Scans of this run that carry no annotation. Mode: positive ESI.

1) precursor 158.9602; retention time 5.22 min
89.036; 9999
72.933; 9096
60.981; 4016
77.035; 3921
90.043; 3672
71.923; 2436
63.018; 2424
55.925; 1864
115.053; 1703
119.037; 1647
118.039; 1442
128.056; 963
62.011; 926
129.065; 876

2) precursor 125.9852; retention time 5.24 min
74.010; 9999
80.930; 7055
55.930; 6244
93.948; 5483
72.933; 4975
102.041; 3757
71.927; 3095
77.033; 3047
81.959; 2893
75.021; 2639
86.007; 2284
87.016; 2081

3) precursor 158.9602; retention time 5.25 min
89.034; 9999
72.932; 4143
90.043; 3462
77.033; 3347
63.018; 1531
71.923; 1360
118.039; 1349
60.981; 967
103.046; 934
75.019; 917
76.929; 895
92.024; 687
102.043; 679
62.006; 486

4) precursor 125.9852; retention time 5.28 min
75.021; 9999
102.041; 8407
72.933; 8031
77.037; 7045
74.010; 6967
78.041; 5908
92.054; 5151
69.933; 3940
86.009; 3864
60.975; 3789
71.927; 3484
67.928; 2954
76.024; 2878

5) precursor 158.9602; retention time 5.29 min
89.034; 9999
72.933; 8720
77.033; 3613
60.979; 3381
90.043; 2968
63.016; 2043
71.925; 1686
75.019; 1568
115.053; 1322
78.991; 1317
118.039; 1225
55.927; 1186
91.051; 983
92.021; 765

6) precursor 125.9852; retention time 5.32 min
84.989; 9999
102.043; 8632
74.012; 7314
83.998; 6210
77.033; 5263
81.957; 4421
72.933; 3315
76.025; 2842
98.014; 2683
71.920; 2527
75.021; 2473
83.003; 2210
55.930; 2053
86.011; 2053

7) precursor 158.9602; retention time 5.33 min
72.932; 9999
89.034; 7123
60.979; 2732
71.923; 2325
90.043; 2021
77.035; 1858
63.016; 1517
118.035; 1433
55.924; 1348
115.050; 1093
91.051; 984
142.077; 929
128.063; 832
66.034; 826

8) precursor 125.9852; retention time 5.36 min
102.043; 9999
74.010; 5029
71.923; 4860
72.930; 4804
77.033; 4414
79.943; 3127
78.041; 2680
84.961; 2346
55.925; 2123
75.021; 1955

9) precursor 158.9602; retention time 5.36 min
72.932; 9999
89.036; 9828
71.923; 4082
77.035; 3095
60.976; 2636
91.051; 2292
63.016; 2136
55.927; 1763
62.008; 1559
90.039; 1523
89.936; 1044
103.056; 1016
128.065; 895
115.055; 839

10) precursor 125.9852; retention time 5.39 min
76.025; 9999
74.010; 9394
75.019; 8505
102.041; 6796
77.033; 5800
71.923; 5195
72.933; 5136
78.042; 4419
68.935; 3811
70.936; 2927
67.918; 2651
107.050; 2430
93.060; 1988
97.001; 1988

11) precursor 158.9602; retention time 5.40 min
72.933; 9999
89.036; 6284
77.035; 5732
60.979; 3835
71.927; 3432
91.053; 2873
115.053; 2856
79.053; 2470
55.925; 2225
63.014; 2036
90.045; 1752
128.058; 1665
75.014; 1444
62.011; 1302

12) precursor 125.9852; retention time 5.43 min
78.044; 9999
71.927; 9594
77.035; 9130
76.022; 8437
74.010; 7050
102.041; 6186
72.933; 4450
75.015; 3757
84.937; 3178
79.939; 2773
66.040; 2428
72.074; 2428
60.981; 2312

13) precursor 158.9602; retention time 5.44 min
89.034; 9999
72.930; 9350
90.041; 3769
62.010; 3359
71.923; 3286
63.018; 3220
60.981; 3169
77.033; 2342
115.055; 2064
91.053; 1859
105.067; 1368
55.928; 1346
118.041; 1280
130.074; 1200

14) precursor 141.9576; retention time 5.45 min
60.979; 9999
62.977; 3737
59.923; 2311
102.014; 1036
115.055; 913
74.010; 783
61.921; 516
75.017; 344
57.919; 285
128.065; 260
91.048; 249
89.034; 232
100.949; 228

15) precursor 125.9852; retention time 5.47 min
72.930; 9999
76.025; 8857
74.009; 7026
71.928; 6230
102.043; 5483
78.042; 3142
77.033; 2915
60.979; 2856
75.019; 2856
85.003; 2856

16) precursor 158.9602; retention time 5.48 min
72.933; 9999
89.036; 7104
60.978; 4423
77.033; 2817
90.043; 1990
71.925; 1975
115.053; 1772
63.014; 1554
91.051; 1474
142.062; 1452
55.927; 1263
121.055; 1118
65.033; 1009
128.061; 850

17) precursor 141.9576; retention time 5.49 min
60.979; 9999
59.923; 6528
62.977; 4599
115.055; 850
61.923; 577
128.056; 511
51.932; 498
57.929; 485
77.033; 449
83.925; 392
100.961; 335
67.928; 330
81.953; 308
90.907; 286

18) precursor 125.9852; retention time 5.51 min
72.933; 9999
102.045; 8842
78.042; 8324
77.035; 7397
74.009; 7167
75.019; 6591
86.007; 4970
76.027; 4912
98.958; 3930
70.939; 2600

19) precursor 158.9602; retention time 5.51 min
89.036; 9999
72.932; 3227
77.033; 3220
128.058; 2514
90.043; 2406
63.016; 1725
60.981; 1427
115.053; 1205
91.049; 1171
118.039; 1167
62.003; 1113
83.022; 1113
71.925; 1053
55.925; 1020

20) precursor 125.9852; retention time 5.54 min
102.039; 9999
74.009; 8412
75.019; 5117
77.037; 4028
78.042; 3672
76.024; 2678
71.925; 2322
101.035; 2275
93.022; 1800
87.016; 1754
55.927; 1730
70.939; 1138

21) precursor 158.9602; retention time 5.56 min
89.034; 9999
90.045; 3896
77.035; 3672
72.932; 3239
63.018; 1883
118.039; 1144
60.979; 1045
115.055; 985
75.017; 812
92.021; 760
91.048; 721
140.041; 710
71.922; 682
62.006; 643

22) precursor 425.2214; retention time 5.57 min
161.059; 9999
133.062; 6274
162.063; 1031
118.039; 795
117.067; 709
105.069; 698
145.103; 620
134.067; 619
131.082; 583
159.079; 435
79.051; 434
91.049; 428
203.035; 425
103.052; 366

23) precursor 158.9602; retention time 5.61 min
89.034; 9999
90.041; 3569
77.033; 2871
63.018; 1300
118.039; 912
102.043; 625
92.021; 576
115.050; 549
75.017; 511
62.010; 471
91.049; 437
72.933; 384
103.050; 381
74.010; 360

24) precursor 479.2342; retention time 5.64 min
479.234; 9999
301.176; 9193
145.100; 2147
447.206; 2007
302.182; 1743
187.151; 1608
131.082; 1141
173.099; 1120
439.216; 975
159.118; 923
448.215; 904
119.082; 749
161.059; 686
105.067; 677

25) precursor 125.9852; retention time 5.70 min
77.035; 9999
76.033; 7568
102.043; 7431
75.021; 7387
101.035; 6469
71.925; 4221
68.940; 3762
59.996; 3532
78.037; 3440
74.005; 2707
72.925; 2568
111.000; 2568
119.044; 2247
80.934; 2156

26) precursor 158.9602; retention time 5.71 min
89.036; 9999
72.933; 3628
77.033; 3091
90.043; 3091
118.039; 1564
63.018; 1550
73.933; 1490
91.048; 1229
62.010; 1122
75.014; 1028
115.055; 1008
60.978; 961
71.923; 928
64.022; 790

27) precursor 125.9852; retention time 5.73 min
77.030; 9999
78.048; 7553
76.025; 4694
102.047; 4499
75.017; 3056
74.012; 2917
84.986; 2722
93.056; 2361
101.041; 2221
72.933; 1805
69.007; 1139
63.016; 1055

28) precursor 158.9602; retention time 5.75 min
89.034; 9999
77.033; 3637
90.041; 2846
72.932; 2446
63.018; 1745
118.041; 1025
75.015; 830
92.024; 789
60.981; 660
115.053; 579
79.051; 569
91.055; 536
71.927; 491
102.045; 488

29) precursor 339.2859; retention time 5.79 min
166.070; 9999
215.009; 8027
168.864; 7958
192.894; 7856
71.082; 6904
281.856; 5883
88.963; 5541
161.985; 5307
202.922; 4660
149.058; 4284
313.178; 3640
172.852; 3606
55.050; 3537
258.886; 3469

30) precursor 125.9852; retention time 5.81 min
102.043; 9999
86.083; 7319
77.032; 6118
74.009; 5639
75.019; 5561
76.024; 3720
78.044; 3120
93.050; 2240
100.007; 2080
103.046; 1839
71.923; 1760
91.049; 1760
101.035; 1760

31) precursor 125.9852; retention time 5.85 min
76.024; 9999
74.014; 8007
75.017; 6699
102.045; 4365
77.035; 4260
61.000; 1993
84.957; 1855
71.927; 1512
87.020; 1443
93.052; 1374
70.941; 1340
78.042; 1306

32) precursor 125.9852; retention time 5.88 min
102.039; 9999
74.010; 9921
79.934; 9765
72.930; 7109
93.056; 7109
77.938; 6952
80.938; 5234
78.044; 5000
77.035; 4531
65.032; 4218
71.925; 4218

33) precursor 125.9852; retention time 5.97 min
102.041; 9999
77.037; 6625
74.009; 3156
65.027; 3093
75.017; 3093
76.024; 2937
80.936; 2688
71.920; 2125
78.041; 2063
83.989; 1687
84.999; 1531
63.016; 1406
79.034; 1374
72.932; 1344

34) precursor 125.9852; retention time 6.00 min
102.045; 9999
76.025; 7631
78.041; 6142
77.033; 5180
74.009; 5039
75.017; 4055
98.014; 2510
86.007; 1285
119.044; 1265
60.981; 1104
66.040; 1104
80.932; 1084
87.020; 1064
103.054; 1004

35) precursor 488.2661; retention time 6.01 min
317.177; 9999
318.180; 1418
110.974; 986
98.970; 759
170.998; 662
85.025; 539
97.026; 535
95.084; 483
79.049; 451
93.068; 446
81.065; 434
124.988; 351
158.996; 346
73.024; 305

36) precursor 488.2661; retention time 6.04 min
317.177; 9999
318.184; 1766
110.972; 1097
98.972; 1010
97.026; 907
79.049; 864
81.067; 727
170.998; 677
95.082; 673
85.022; 587
93.070; 507
124.990; 502
158.999; 497
67.049; 437

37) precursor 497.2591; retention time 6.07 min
79.051; 9999
111.037; 9853
95.082; 9506
163.044; 8466
81.065; 8207
93.068; 7660
167.005; 7255
257.157; 7226
85.023; 7109
150.985; 7079
97.028; 6533
347.781; 6474
114.091; 5493
105.067; 5463

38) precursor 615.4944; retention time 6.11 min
81.065; 9999
95.082; 9262
121.098; 5649
109.096; 5434
149.131; 5097
615.494; 5014
161.129; 4672
147.118; 4646
67.047; 4538
145.100; 4499
93.066; 4487
119.082; 4482
133.099; 4277
105.067; 4084

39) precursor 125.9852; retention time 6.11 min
102.043; 9999
77.037; 5995
74.010; 4445
78.042; 4052
86.009; 3186
75.017; 2854
98.010; 2534
76.025; 2261
63.016; 2140
72.998; 1715
103.050; 1092
60.997; 1032
85.003; 1032
87.016; 820

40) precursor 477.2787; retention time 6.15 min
317.177; 9999
98.972; 3401
110.972; 3117
170.998; 2392
318.184; 2059
158.999; 1900
95.082; 1839
295.191; 1511
81.065; 1293
97.026; 1189
201.008; 1088
67.047; 1023
109.098; 994
124.990; 975

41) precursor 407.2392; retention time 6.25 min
317.177; 9999
110.974; 2566
318.184; 2201
98.970; 1948
79.049; 1622
93.066; 1538
91.051; 1180
81.063; 1139
97.965; 1116
95.084; 1077
131.000; 1019
67.049; 949
56.957; 915
104.995; 852

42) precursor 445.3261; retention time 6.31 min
167.069; 9999
151.073; 5966
81.065; 4025
137.059; 2800
95.082; 2646
165.054; 1761
109.098; 1669
189.091; 1645
93.066; 1343
175.076; 1038
67.049; 1015
139.074; 965
79.049; 955
149.058; 928

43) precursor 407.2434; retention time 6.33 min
317.181; 9999
319.192; 7216
110.974; 4770
98.972; 2920
187.037; 2673
95.084; 2505
79.049; 2444
318.177; 2444
97.965; 2400
81.065; 2346
93.068; 2174
67.047; 1716
91.049; 1601
131.002; 1557

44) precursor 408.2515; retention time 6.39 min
319.192; 9999
317.181; 8598
301.201; 5912
67.050; 4111
81.065; 3891
279.224; 3423
93.068; 3415
79.051; 3264
95.082; 3154
133.031; 3147
189.057; 2868
91.049; 2464
337.190; 2464
110.976; 2392

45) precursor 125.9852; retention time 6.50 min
79.941; 9999
102.047; 9486
77.032; 8734
65.033; 7548
74.010; 6679
76.024; 4941
75.017; 4387
78.041; 4072
72.926; 3518
92.046; 3003
101.037; 2015
68.019; 1976
69.989; 1858
77.939; 1739

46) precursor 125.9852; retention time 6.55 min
102.043; 9999
77.033; 7314
76.025; 5258
74.010; 4709
78.042; 4160
75.017; 2340
87.026; 2207
85.005; 1841
72.928; 1485
103.046; 1383
63.014; 1352
101.035; 1333
62.011; 1200
117.067; 1129

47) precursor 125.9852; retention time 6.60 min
102.043; 9999
78.042; 9120
77.033; 8612
76.022; 4523
74.009; 4292
75.015; 3261
63.008; 2092
101.037; 1922
85.003; 1692
80.934; 1631
61.000; 1570
93.044; 1185
86.009; 1169
68.937; 1108

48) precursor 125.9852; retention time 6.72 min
76.029; 9999
51.932; 9032
102.041; 7807
74.012; 6728
67.989; 5873
78.042; 5576
101.035; 4089
77.035; 3755
86.009; 2566
75.017; 2379
85.005; 2156
62.010; 1970
93.046; 1821
98.012; 1525

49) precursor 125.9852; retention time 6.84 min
102.043; 9999
77.028; 9320
80.936; 7602
74.012; 6650
76.027; 5883
86.009; 5473
78.042; 3891
84.939; 3664
92.042; 3620
93.054; 3032
101.035; 2942
54.934; 2489
71.932; 2353
75.021; 2353

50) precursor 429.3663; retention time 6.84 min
165.088; 9999
415.143; 3342
401.143; 3298
416.161; 2929
151.081; 2846
373.136; 2649
149.093; 2632
81.063; 2568
387.162; 2519
167.063; 2439
403.186; 2292
388.157; 2134
413.124; 2134
67.044; 2095

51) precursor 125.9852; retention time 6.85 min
77.035; 9999
74.009; 9921
102.045; 7817
76.025; 4960
75.021; 4404
51.934; 3928
65.035; 3691
53.931; 3610
84.999; 3332
78.046; 3254
101.037; 3174
93.056; 2500
62.008; 2301
73.002; 1865

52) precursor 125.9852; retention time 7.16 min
76.036; 9999
74.010; 6030
77.037; 5595
67.931; 5165
78.044; 4113
102.045; 2871
75.019; 2009
101.037; 2009
63.019; 1961
71.937; 1914
86.013; 1914
85.005; 1770
93.052; 1627
68.942; 1531

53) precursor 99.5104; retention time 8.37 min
62.953; 9999
59.993; 1883
80.969; 897
63.963; 852
65.962; 538

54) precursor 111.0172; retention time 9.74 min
57.928; 9999
59.924; 8730
74.929; 6943
98.960; 6225
85.926; 3803
100.955; 2622
83.933; 2103
63.921; 1614
76.931; 1614
75.929; 1296
61.919; 1268
72.932; 1239
80.921; 1210
60.922; 980

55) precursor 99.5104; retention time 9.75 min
80.971; 9999
62.958; 3161
60.997; 1355
64.974; 968

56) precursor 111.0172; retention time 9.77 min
57.926; 9999
98.962; 3779
59.926; 3745
100.955; 3374
74.932; 2915
83.933; 2524
85.932; 2304
75.933; 2102
80.943; 1457
84.933; 1390
81.935; 1084
99.960; 796
102.955; 796
63.016; 763

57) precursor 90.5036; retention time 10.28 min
59.924; 9999
63.016; 3034
67.037; 2607
74.012; 1322
79.027; 893
65.033; 607

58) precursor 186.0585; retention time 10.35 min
93.054; 9999
106.901; 9218
106.063; 4831
92.046; 3161
67.037; 1176
77.035; 752
65.032; 640
78.028; 586
94.059; 555
66.040; 533
79.051; 461
80.044; 351
100.955; 336
102.953; 285

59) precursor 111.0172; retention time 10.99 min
57.926; 9999
100.955; 4885
59.923; 4597
98.956; 3706
81.926; 2629
61.921; 2610
86.936; 1449
83.934; 1366
99.948; 1284
84.935; 1014
76.917; 973
72.935; 911
97.955; 787
58.927; 766

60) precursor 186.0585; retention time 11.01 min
106.901; 9999
93.054; 6557
106.063; 4379
92.046; 2370
67.034; 757
66.040; 706
77.035; 684
65.033; 624
78.030; 550
94.055; 346
107.069; 329
79.047; 298
168.038; 289
80.047; 245

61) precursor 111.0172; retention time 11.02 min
57.928; 9999
102.957; 6962
59.921; 6401
98.958; 5839
83.938; 4306
100.951; 3628
74.936; 2330
76.926; 1504
61.919; 1121
101.956; 1091
87.014; 1033
75.935; 944
84.929; 944
60.925; 767

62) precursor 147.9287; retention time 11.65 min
64.923; 9999
106.893; 4924
105.951; 4836
67.022; 3574
108.904; 2724
77.033; 700
131.065; 650
98.962; 587
106.059; 525
92.044; 487
130.057; 463
117.052; 425
108.043; 400

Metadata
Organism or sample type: Tasmannia piperita
MS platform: Xevo G2 XS Tof
Preparation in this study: Plant extract analysed by UPLC-QTOF (Xevo G2 XS) in data-dependent acquisition mode.
Method: collision energy ramp 30-45 V
Material: plant extract
Study: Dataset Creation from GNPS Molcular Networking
